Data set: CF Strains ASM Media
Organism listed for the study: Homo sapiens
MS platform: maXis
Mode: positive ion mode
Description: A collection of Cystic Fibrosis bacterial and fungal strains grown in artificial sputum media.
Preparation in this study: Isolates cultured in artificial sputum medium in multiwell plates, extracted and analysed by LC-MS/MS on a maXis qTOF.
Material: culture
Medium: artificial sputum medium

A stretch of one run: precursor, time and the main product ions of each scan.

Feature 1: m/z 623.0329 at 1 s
tall (40-100%): 623.033 / 540.009 / 558.017 / 477.991 | medium (10-40%): 541.005 / 475.993 / 326.829 / 393.971 / 286.754 / 321.942 / 606.947 / 455.988 / 621.302 / 520.008 / 351.959 / 500.910 / 331.955 / 373.967 / 559.029 / 270.980 / 496.013 | short (0-10%): 290.926 / 416.960

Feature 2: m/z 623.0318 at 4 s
tall (40-100%): 623.032 / 540.007 / 477.987 | medium (10-40%): 351.964 / 455.982 / 475.993 / 558.017 / 354.935 / 395.956 / 328.300 / 415.974 / 294.842 / 331.846 / 456.983 / 541.011 / 181.963 / 290.012 / 443.801 / 291.947 / 434.977 / 331.952 / 458.001 / 538.020 / 542.017 / 393.962

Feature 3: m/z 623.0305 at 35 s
tall (40-100%): 540.007 / 623.031 / 475.990 / 455.999 / 558.011 | medium (10-40%): 415.963 / 393.979 / 402.174 / 444.031 / 270.975 / 340.977 / 331.961 / 351.956 / 477.991

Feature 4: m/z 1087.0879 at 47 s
tall (40-100%): 922.004 | medium (10-40%): 923.009 / 306.058 / 120.081 | short (0-10%): 166.088 / 739.081 / 721.072 / 923.166 / 290.088

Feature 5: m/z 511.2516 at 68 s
tall (40-100%): 127.088 / 155.083 | medium (10-40%): 244.130 / 187.109 / 311.174 / 188.069 / 242.122 / 254.159 / 171.082 / 272.158 / 129.106 / 260.122 / 226.153 / 203.102 / 291.140 / 139.083 / 511.251 / 205.108 / 331.651 / 366.225 / 96.063 / 226.113 / 84.087 / 239.112 / 326.156 / 142.086 / 241.148 / 201.160

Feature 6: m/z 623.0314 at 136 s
tall (40-100%): 540.009 / 623.028 / 415.973 / 413.969 | medium (10-40%): 311.956 / 477.990 / 393.964 / 457.992 / 423.956 / 455.987 / 475.999 / 558.018 / 620.801 / 149.952 / 540.090 / 311.239 / 508.788 / 353.958 / 463.945 / 430.963 / 229.955 / 355.179 / 356.957 / 188.008 / 332.002 / 414.004 / 391.988 / 250.979

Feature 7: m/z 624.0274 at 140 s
tall (40-100%): 622.030 | medium (10-40%): 540.010 / 477.994 | short (0-10%): 415.972 / 541.013 / 455.991 / 457.983 / 622.174 / 140.011 / 290.926 / 558.016 / 270.982 / 475.991 / 422.991 / 435.973 / 418.034 / 169.092 / 254.934 / 373.973 / 393.971 / 215.063 / 540.114 / 621.782 / 125.011 / 413.962 / 607.804 / 332.999 / 620.217

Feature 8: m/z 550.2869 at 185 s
tall (40-100%): 203.104 / 244.128 | medium (10-40%): 136.076 / 366.165 / 157.137 / 233.131 / 171.077 / 120.077 / 187.146 / 213.100 / 212.152 / 280.131 / 437.712 / 142.052 / 157.114 / 216.158 / 227.103 / 213.126 / 168.088 / 250.165 / 365.195 / 215.145 / 166.119 / 226.119 / 289.149 / 143.080 / 141.111 / 164.081

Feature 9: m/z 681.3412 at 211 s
tall (40-100%): 230.113 / 356.217 / 243.135 / 455.294 | medium (10-40%): 235.095 / 199.180 / 447.253 / 284.199 / 449.192 / 227.175 / 342.207 / 136.075 / 427.286 / 87.039 / 144.066 / 86.098 / 302.174 / 244.135 / 171.110 / 222.143 / 217.089 / 228.177 / 400.688 / 183.069 / 272.121 / 219.187 / 358.216 / 189.088

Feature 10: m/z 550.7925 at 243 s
tall (40-100%): 230.113 | medium (10-40%): 459.928 / 360.192 / 365.214 / 264.146 / 337.222 / 110.075 / 231.115 / 130.104 / 266.965 / 183.151 / 229.121 / 219.155 / 285.194 / 211.140 / 236.145 / 235.139 / 116.073 / 136.079 / 263.145 / 476.926 / 484.299 / 137.084 / 187.089 / 245.122 / 346.992 / 350.202 / 479.256

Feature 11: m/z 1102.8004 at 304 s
tall (40-100%): 562.897 / 560.898 | medium (10-40%): 540.914 / 542.906 / 564.894 / 563.898 / 565.896 / 561.895 / 543.919 | short (0-10%): 541.914 / 564.007 / 566.901 / 538.909 / 372.176 / 246.193 / 603.927 / 484.934 / 787.397 / 283.184 / 545.179 / 526.900 / 544.908 / 630.322 / 543.005 / 534.524 / 564.517 / 660.841 / 480.930

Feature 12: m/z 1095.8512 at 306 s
tall (40-100%): 540.913 / 538.917 / 541.915 / 542.910 / 539.916 / 560.893 | medium (10-40%): 543.906 / 779.451 / 640.297 / 430.146 / 424.136 / 707.229 / 245.190 / 283.127 / 561.900 / 584.868 / 354.950 / 519.248 / 847.407 / 329.183 / 482.926 / 154.089 / 159.093 / 521.266 / 562.887 / 579.085 / 582.883 / 588.291

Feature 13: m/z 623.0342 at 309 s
tall (40-100%): 540.008 / 477.983 / 623.032 / 475.988 | medium (10-40%): 225.882 / 415.972 / 478.995 / 424.230 / 125.997 / 455.989 / 546.488 / 99.995 / 289.952 / 213.082 / 103.009 / 294.936 / 483.053 / 344.021 / 234.827 / 245.806 / 328.224 / 520.014 / 413.974 / 595.138 / 169.060 / 291.944 / 270.919 / 351.947

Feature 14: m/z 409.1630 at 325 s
tall (40-100%): 409.163 | medium (10-40%): 233.079 / 105.073 / 99.061 / 308.761 | short (0-10%): 96.083 / 269.152 / 279.021 / 304.164 / 158.915 / 88.046 / 253.856 / 246.037 / 102.093 / 284.688 / 390.194 / 141.026 / 392.243 / 407.297 / 289.105 / 107.090 / 123.043 / 357.858 / 395.275 / 250.183 / 110.070 / 162.081 / 237.127

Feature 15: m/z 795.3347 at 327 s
tall (40-100%): 409.160 | medium (10-40%): 410.161 / 409.256 / 411.165 / 543.120 / 535.411 / 620.459 / 190.963 / 539.014 / 261.221 / 388.190 / 172.991 / 358.807 / 408.260 / 558.802 / 468.094 / 164.938 / 493.112 | short (0-10%): 309.894 / 322.041 / 229.118 / 425.217 / 169.024 / 378.851 / 793.416 / 443.051 / 136.076 / 294.033

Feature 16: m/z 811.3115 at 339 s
tall (40-100%): 425.137 | medium (10-40%): 426.140 / 409.164 / 427.137 | short (0-10%): 410.167 / 425.212 / 121.068 / 411.168 / 93.073 / 388.181

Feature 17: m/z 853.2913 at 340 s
tall (40-100%): 409.163 | medium (10-40%): 410.167 / 467.121 | short (0-10%): 411.168 / 471.141 / 465.272 / 356.213 / 462.113 / 209.776 / 463.104 / 468.129 / 469.132 / 547.097 / 382.209 / 468.227 / 444.144 / 541.379 / 285.977 / 301.283 / 452.253 / 464.126 / 425.135 / 469.189 / 676.605 / 420.153 / 465.521 / 470.178 / 121.068

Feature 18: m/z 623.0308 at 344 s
tall (40-100%): 409.163 / 623.029 / 621.408 / 287.948 | medium (10-40%): 540.007 / 415.974 / 476.067 / 250.019 / 595.943 / 456.991 / 233.738 / 233.043 / 455.982 / 499.269 / 318.232 / 538.007 / 268.008 / 459.008 / 178.098 / 356.754 / 416.957 / 367.249 / 410.210 / 558.012 / 289.940 / 329.111 / 479.991 / 586.552

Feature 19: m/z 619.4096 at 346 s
tall (40-100%): 558.010 / 540.007 / 619.403 / 477.982 | medium (10-40%): 334.211 / 478.991 / 409.158 / 310.958 / 506.942 / 339.160 / 261.282 / 431.987 / 239.160 / 332.005 / 540.999 / 267.985 / 351.975 / 240.170 / 316.864 / 329.960 / 398.959 / 393.976 / 376.178 / 495.947 / 224.132 / 269.994 / 348.905 / 410.166

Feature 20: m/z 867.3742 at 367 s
tall (40-100%): 453.169 | medium (10-40%): 454.173 / 455.163 / 437.195 | short (0-10%): 438.198 / 184.071 / 647.040 / 467.845 / 456.174 / 393.172 / 196.867 / 261.819 / 438.236 / 146.150 / 84.083 / 454.115 / 137.058 / 308.897 / 456.350 / 446.354 / 453.700 / 457.162 / 632.274 / 230.791 / 244.092 / 507.148 / 607.564 / 825.013

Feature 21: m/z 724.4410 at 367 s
tall (40-100%): 437.194 | medium (10-40%): 438.198 / 439.196 | short (0-10%): 440.204 / 435.734 / 81.072 / 314.276 / 335.218 / 596.094 / 453.171 / 631.165 / 184.071 / 472.150 / 283.083 / 315.267 / 504.319 / 130.999 / 193.073 / 261.032 / 101.108 / 559.042 / 605.552 / 489.264 / 437.300 / 541.038 / 635.046 / 296.157 / 666.186

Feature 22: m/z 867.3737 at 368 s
tall (40-100%): 453.167 | medium (10-40%): 454.172 / 437.197 | short (0-10%): 455.169 / 456.169 / 438.197 / 415.203 / 453.226 / 471.066 / 88.053 / 434.192 / 437.129 / 235.117 / 454.259 / 810.868 / 438.243 / 699.127 / 84.079 / 455.234 / 471.167 / 186.107 / 591.081 / 410.339 / 631.365 / 361.230 / 457.212 / 860.389 / 416.218

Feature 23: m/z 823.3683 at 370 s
tall (40-100%): 437.192 | medium (10-40%): 438.192 / 439.203 | short (0-10%): 411.282 / 575.169 / 348.883 / 708.154 / 415.213 / 407.238 / 506.222 / 262.852 / 296.154 / 203.047 / 709.022 / 565.555 / 135.032 / 241.024 / 306.777 / 703.048 / 769.102 / 460.256 / 731.357 / 735.233 / 410.154 / 640.960 / 186.080 / 433.897 / 496.984

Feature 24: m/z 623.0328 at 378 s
tall (40-100%): 623.031 / 477.990 | medium (10-40%): 413.974 / 455.981 / 558.015 / 540.066 / 502.223 / 351.886 / 475.988 / 283.287 / 441.228 / 621.417 / 126.004 / 419.930 / 508.429 / 246.983 / 307.965 / 540.006 / 318.292 / 393.970 / 415.996 / 541.010 / 269.237 / 572.336 / 619.263 / 270.919 / 207.113 / 416.969

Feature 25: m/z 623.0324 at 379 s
tall (40-100%): 623.032 / 540.003 / 558.018 / 415.975 / 621.414 / 264.266 | medium (10-40%): 442.239 / 304.157 / 330.016 / 333.941 / 364.226 / 455.989 / 106.049 / 396.952 / 411.991 / 559.008 / 440.264 / 159.121 / 294.279 / 337.270 / 332.270 / 128.069 / 352.975 / 353.947 / 507.273 / 124.079 / 131.961 / 176.034

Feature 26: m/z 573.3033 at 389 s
tall (40-100%): 313.273 | medium (10-40%): 98.986 / 314.281 / 315.276 / 155.186 / 129.104 / 287.862 / 513.174 / 131.004 / 155.013 / 123.122 / 267.121 / 191.182 / 258.261 / 337.271 / 413.082 / 109.030 / 195.008 / 338.235 / 335.071 / 278.251 / 131.117 / 364.701 / 197.079 / 200.946 / 441.304 / 220.980 / 219.847

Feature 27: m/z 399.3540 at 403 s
tall (40-100%): 296.296 | medium (10-40%): 297.298 / 101.023 / 188.965 / 296.335 / 109.098 / 93.067 / 133.066 / 268.177 / 167.081 / 298.302 / 184.073 / 254.838 / 213.128 / 198.896 / 240.913 | short (0-10%): 247.116 / 108.090 / 385.214 / 191.108 / 397.257 / 342.102 / 383.309 / 159.121 / 151.117 / 155.060 / 297.243 / 297.358

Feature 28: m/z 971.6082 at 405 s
tall (40-100%): 518.318 | medium (10-40%): 104.108 / 519.316 / 811.801 / 459.251 / 496.335 | short (0-10%): 509.702 / 403.817 / 512.435 / 495.394 / 274.092 / 869.643 / 478.328 / 184.078 / 574.492 / 105.110 / 545.373 / 498.496 / 518.250 / 536.299 / 756.540 / 495.062 / 422.352 / 520.327 / 341.302 / 441.913 / 519.266 / 521.842

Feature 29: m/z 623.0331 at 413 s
tall (40-100%): 540.000 / 623.035 / 524.268 / 445.272 / 558.015 / 540.063 | medium (10-40%): 541.019 / 477.993 / 223.134 / 226.253 / 492.281 / 175.958 / 167.022 / 414.955 / 308.768 / 133.069 / 353.970 / 583.984 / 104.111 / 210.070 / 393.972 / 455.990 / 123.038 / 336.946 / 620.340 / 135.120 / 278.178 / 283.157

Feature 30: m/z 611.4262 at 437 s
tall (40-100%): 317.210 | medium (10-40%): 318.215 / 425.413 / 195.172 / 364.856 / 477.208 / 328.310 / 340.293 | short (0-10%): 82.947 / 386.277 / 125.117 / 257.789 / 313.111 / 262.965 / 142.947 / 437.192 / 478.225 / 517.162 / 609.338 / 256.963 / 293.342 / 318.281 / 321.136 / 506.383 / 313.160 / 470.186 / 609.157 / 242.288
